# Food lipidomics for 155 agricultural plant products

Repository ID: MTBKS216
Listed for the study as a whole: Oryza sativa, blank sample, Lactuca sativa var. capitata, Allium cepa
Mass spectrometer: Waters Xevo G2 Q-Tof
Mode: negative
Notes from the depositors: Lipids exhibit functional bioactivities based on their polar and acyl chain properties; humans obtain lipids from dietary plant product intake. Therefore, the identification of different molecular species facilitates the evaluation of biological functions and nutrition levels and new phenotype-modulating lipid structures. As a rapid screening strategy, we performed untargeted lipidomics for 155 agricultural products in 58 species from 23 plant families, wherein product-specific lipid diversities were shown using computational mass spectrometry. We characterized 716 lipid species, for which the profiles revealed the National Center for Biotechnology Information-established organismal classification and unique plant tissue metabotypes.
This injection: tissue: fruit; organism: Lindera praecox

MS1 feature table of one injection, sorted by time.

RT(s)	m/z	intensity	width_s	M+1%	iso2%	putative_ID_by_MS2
380	1049.7301	8.8e2	4	-	-
380	1057.7531	5.1e3	4	74	30
380	1047.7238	1.3e3	5	-	-
381	109.0421	8.1e2	9	-	-
382	158.9762	1.0e3	5	-	-
383	773.6676	7.5e2	3	-	-
383	726.6596	1.3e3	4	-	-
383	756.6742	8.3e2	5	58	-
384	669.4539	1.3e3	2	59	-
384	870.6390	8.3e2	5	-	-
384	696.4701	1.8e3	38	-	-
385	673.4808	7.9e2	3	-	-
385	1083.7697	3.0e3	4	75	40
385	176.8449	1.6e3	10	-	-
386	669.4505	1.3e3	4	-	-
387	555.4782	5.3e3	5	50	-
388	672.4696	2.0e3	54	56	-
388	693.4490	1.7e3	13	-	-
389	1444.9352	9.6e2	2	-	-
390	697.4774	1.4e3	20	48	-
391	158.9765	1.1e3	21	-	-
392	1443.9252	1.7e3	7	102	46
393	180.8407	8.3e2	19	-	-
394	669.4496	1.8e3	4	-	-
394	673.4804	8.6e2	11	-	-
396	109.0398	1.0e3	2	-	-
397	1059.7677	7.8e2	4	-	-
398	693.4469	1.1e3	2	-	-
398	740.6822	9.8e2	5	-	-
398	1060.7741	7.5e2	5	-	-
398	887.6924	7.5e2	4	-	-
400	888.7095	8.8e2	4	-	-
400	1443.9335	9.6e2	2	-	-
402	694.4515	1.0e3	2	-	-
403	697.4835	1.3e3	4	-	-
403	1085.7819	1.1e3	9	-	-
404	693.4442	1.3e3	3	-	-
404	698.4849	9.6e2	2	-	-
405	1447.9616	1.1e3	5	-	-
407	1445.9431	2.6e3	7	105	-
407	669.4517	1.3e3	6	-	-
408	693.4522	1.1e3	18	-	-
408	176.8463	7.9e2	3	-	-
410	698.4839	9.6e2	3	-	-
411	669.4497	1.2e3	17	-	-
411	696.4689	1.7e3	17	-	-
412	158.9769	9.4e2	6	-	-
412	180.8404	9.9e2	10	-	-
413	479.4841	1.8e3	4	-	-
413	1061.7829	1.2e3	4	72	-
414	1446.9586	8.9e2	2	-	-
414	697.4774	1.3e3	13	42	22
417	583.5093	2.1e4	5	37	9
418	100.9306	9.9e2	4	-	-
418	158.9786	8.6e2	7	-	-
422	1447.9656	1.8e3	4	75	36
422	176.8426	1.3e3	8	-	-
425	693.4507	1.2e3	4	-	-
427	673.4784	1.0e3	4	-	-
428	158.9749	1.2e3	21	-	-
431	693.4463	1.3e3	11	-	-
431	673.4699	9.1e2	2	-	-
433	672.4693	2.0e3	42	39	-
436	669.4509	1.1e3	14	-	-
437	1449.9783	8.3e2	6	-	-
437	671.4654	4.0e3	69	37	-
437	693.4552	9.0e2	5	-	-
438	100.9334	1.4e3	3	-	-
438	180.8379	1.3e3	2	-	-
442	696.4677	1.4e3	20	-	-
443	673.4754	7.4e2	8	-	-
443	176.8435	1.0e3	10	-	-
444	675.5747	7.9e2	4	-	-
445	611.5413	1.6e4	5	45	13	C41H71O3-
452	176.8442	9.7e2	5	-	-
452	697.4780	9.0e2	9	-	-
454	180.8373	8.2e2	3	-	-
455	756.4431	8.2e2	1	-	-
455	669.4501	1.0e3	7	-	-
456	693.4500	1.3e3	10	-	-
457	180.8398	1.0e3	6	-	-
457	176.8452	1.0e3	2	-	-
457	178.8422	1.7e3	85	-	-
457	673.4631	8.6e2	1	-	-
458	100.9336	1.2e3	4	-	-
461	734.4571	7.5e2	4	37	-
462	669.4477	9.4e2	3	-	-
462	673.4794	8.4e2	7	-	-
463	109.0410	7.5e2	7	-	-
464	693.4521	1.0e3	7	-	-
465	669.4415	1.2e3	3	-	-
465	669.4564	8.1e2	3	-	-
467	697.4771	1.6e3	5	-	-
469	299.1992	8.5e2	4	-	-
469	673.4723	7.9e2	3	-	-
470	180.8426	8.1e2	3	-	-
470	749.6134	3.4e3	6	-	-
470	703.6032	1.4e3	5	50	-
472	748.6156	3.3e3	5	-	-
472	750.6195	1.3e3	5	26	-
